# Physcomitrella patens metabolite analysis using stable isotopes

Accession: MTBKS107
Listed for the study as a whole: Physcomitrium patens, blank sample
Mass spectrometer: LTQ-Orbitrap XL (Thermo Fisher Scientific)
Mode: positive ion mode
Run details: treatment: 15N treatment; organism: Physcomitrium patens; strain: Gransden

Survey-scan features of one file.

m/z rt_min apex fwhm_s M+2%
324.165 17.46 3.2e4 9 -
363.269 17.49 8.4e4 8 -
261.145 17.49 8.0e4 8 -
300.202 17.49 7.8e4 8 -
359.281 17.49 7.0e4 8 -
525.270 17.49 6.1e4 6 -
182.138 17.49 6.1e4 8 -
362.272 17.49 4.2e4 8 -
315.097 17.49 4.2e4 8 -
180.144 17.49 4.2e4 8 -
396.187 17.49 3.4e4 6 -
361.275 17.49 3.2e4 8 -
368.155 17.52 1.2e5 6 -
398.166 17.52 6.9e4 9 -
133.099 17.52 4.0e4 8 -
171.065 17.52 3.6e4 6 -
311.175 17.52 3.5e4 11 -
381.139 17.52 3.3e4 9 -
555.219 17.54 5.3e4 6 -
557.213 17.54 4.5e4 6 -
587.223 17.54 3.4e4 6 -
585.229 17.54 3.2e4 7 -
207.088 17.57 1.3e5 6 -
412.179 17.57 1.3e5 6 -
409.187 17.57 1.3e5 7 -
413.175 17.57 1.3e5 7 -
410.184 17.57 1.3e5 7 -
146.060 17.57 5.1e4 7 -
147.057 17.57 4.3e4 6 -
305.022 17.57 2.7e4 7 -
307.016 17.57 2.7e4 7 -
209.096 17.57 2.5e4 9 -
317.214 17.59 1.3e5 9 -
275.167 17.59 1.2e5 7 -
289.219 17.59 4.1e4 9 -
315.220 17.59 3.3e4 9 -
273.173 17.59 2.7e4 7 -
314.223 17.61 5.9e4 9 71
272.176 17.61 5.6e4 9 62
413.261 17.61 4.5e4 11 31
322.181 17.61 4.0e4 8 -
317.204 17.61 2.9e4 6 -
323.178 17.64 1.6e5 16 -
374.134 17.64 7.0e4 10 -
372.140 17.64 5.2e4 10 -
321.184 17.64 3.3e4 8 -
393.178 17.66 1.2e5 10 -
531.135 17.66 3.0e4 10 -
180.159 17.69 6.8e4 18 -
152.128 17.69 3.7e4 13 -
382.171 17.69 3.3e4 9 -
396.150 17.73 4.9e4 12 -
189.149 17.73 3.4e4 12 -
324.194 17.76 1.7e5 9 42
323.197 17.76 1.2e5 9 24
217.147 17.76 5.6e4 11 -
433.287 17.76 4.8e4 9 -
214.655 17.76 3.7e4 11 -
428.302 17.76 2.9e4 9 -
199.649 17.80 1.2e5 9 -
398.292 17.80 1.1e5 9 28
403.277 17.80 9.4e4 9 -
202.142 17.80 8.8e4 9 -
436.145 17.80 5.6e4 9 -
201.643 17.80 5.3e4 9 -
402.280 17.80 5.2e4 9 -
401.283 17.80 4.1e4 9 -
464.177 17.80 3.8e4 9 -
201.145 17.80 3.8e4 9 -
200.646 17.80 3.6e4 9 -
182.985 17.89 1.8e5 99 -
158.003 17.89 1.4e5 21 -
605.200 17.89 1.4e5 10 -
171.149 17.89 1.3e5 62 -
158.961 17.89 9.0e4 147 -
531.135 17.93 6.5e4 10 -
147.044 17.97 2.2e5 7 -
163.039 17.97 1.8e5 12 -
390.140 17.97 1.3e5 12 -
418.171 17.97 2.7e4 7 -
499.054 18.01 1.4e5 9 -
283.081 18.01 1.1e5 9 -
490.192 18.01 6.4e4 9 -
326.145 18.01 2.7e4 9 -
393.178 18.05 1.3e5 12 -
265.112 18.05 4.1e4 12 -
392.181 18.05 2.7e4 12 -
325.191 18.09 1.6e5 9 -
398.166 18.09 7.7e4 30 -
433.098 18.09 6.4e4 9 -
395.209 18.09 5.2e4 17 -
478.156 18.09 3.2e4 12 -
395.674 18.09 2.9e4 27 -
513.124 18.13 2.0e5 12 -
362.145 18.13 1.4e5 10 -
295.098 18.13 1.0e5 10 -
585.054 18.13 4.9e4 12 -
495.114 18.13 4.0e4 10 -
395.097 18.13 3.5e4 12 -
404.119 18.17 1.2e5 10 -
367.160 18.17 1.1e5 12 -
433.140 18.17 1.0e5 7 -
387.092 18.17 1.0e5 10 -
349.149 18.17 7.4e4 12 -
412.218 18.17 6.3e4 10 -
531.135 18.17 5.9e4 12 -
432.143 18.17 5.8e4 7 -
263.175 18.21 1.4e5 10 -
384.187 18.21 1.3e5 12 -
427.157 18.21 3.8e4 10 -
464.140 18.21 3.0e4 10 -
181.050 18.25 7.4e4 12 -
394.022 18.25 6.8e4 12 -
316.103 18.25 4.3e4 26 -
397.993 18.25 4.0e4 12 -
399.001 18.25 3.2e4 12 -
343.102 18.25 3.1e4 10 -
369.040 18.25 3.1e4 10 -
231.990 18.25 3.0e4 12 -
453.210 18.29 1.8e5 12 -
388.160 18.29 4.6e4 10 -
452.213 18.29 3.1e4 12 -
443.027 18.29 3.0e4 10 -
344.228 18.33 1.3e5 9 -
471.244 18.33 5.4e4 7 -
309.191 18.33 4.2e4 9 -
327.201 18.33 3.6e4 9 -
372.259 18.33 3.4e4 9 -
569.185 18.33 3.3e4 9 -
374.134 18.33 2.7e4 7 -
488.271 18.37 1.4e5 9 -
158.003 18.37 1.3e5 53 -
739.277 18.37 7.4e4 11 -
743.265 18.37 6.9e4 13 -
775.255 18.37 5.5e4 9 -
379.214 18.37 3.0e4 11 -
225.149 18.37 2.9e4 11 -
742.268 18.37 2.7e4 11 -
707.302 18.40 1.0e5 6 -
465.106 18.40 6.6e4 10 -
295.129 18.40 4.9e4 8 -
233.056 18.40 4.6e4 10 -
167.083 18.40 4.4e4 8 -
312.165 18.40 2.9e4 10 -
249.146 18.40 2.9e4 8 -
420.150 18.44 1.5e5 8 -
393.176 18.44 6.9e4 8 -
597.221 18.44 5.7e4 22 -
669.229 18.44 5.0e4 8 -
384.150 18.44 3.7e4 8 -
385.113 18.44 3.5e4 8 -
145.122 18.44 3.4e4 10 -
433.168 18.44 3.1e4 8 -
340.160 18.44 2.6e4 8 -
468.059 18.47 1.7e5 10 -
762.246 18.47 1.3e5 8 -
428.213 18.47 1.0e5 13 -
337.092 18.47 1.0e5 10 -
319.081 18.47 8.1e4 8 -
427.032 18.47 5.1e4 10 -
234.533 18.47 4.8e4 10 -
365.199 18.47 3.8e4 8 -
599.391 18.47 3.2e4 13 -
233.081 18.47 3.2e4 8 -
300.199 18.47 2.8e4 20 -
301.071 18.47 2.5e4 10 -
418.171 18.50 1.9e5 10 -
467.051 18.50 1.0e5 10 -
404.155 18.50 9.2e4 8 -
425.202 18.50 6.4e4 20 -
799.138 18.50 3.5e4 8 -
467.158 18.50 3.0e4 7 -
387.129 18.50 2.8e4 8 -
432.187 18.54 2.6e4 9 -
332.134 18.58 5.4e4 9 -
320.207 18.62 3.6e4 10 -
372.165 18.66 2.1e5 10 -
411.168 18.66 1.3e5 10 -
275.211 18.66 1.2e5 12 -
273.217 18.66 1.1e5 12 -
165.055 18.66 5.2e4 10 -
579.224 18.66 4.0e4 10 -
274.214 18.66 2.7e4 9 -
378.649 18.70 1.1e5 9 -
380.643 18.70 1.0e5 9 -
739.277 18.70 7.0e4 17 14
743.265 18.70 5.9e4 17 -
425.138 18.70 5.6e4 9 -
380.145 18.70 3.8e4 7 -
428.176 18.70 3.7e4 9 -
757.288 18.70 3.6e4 9 -
738.281 18.70 3.1e4 9 -
761.276 18.70 2.6e4 9 -
358.207 18.70 2.6e4 9 -
388.160 18.74 4.5e4 10 -
416.192 18.74 3.4e4 9 -
191.070 18.74 3.4e4 10 -
371.134 18.74 2.6e4 8 -
418.135 18.77 1.2e5 10 -
494.180 18.77 5.0e4 12 -
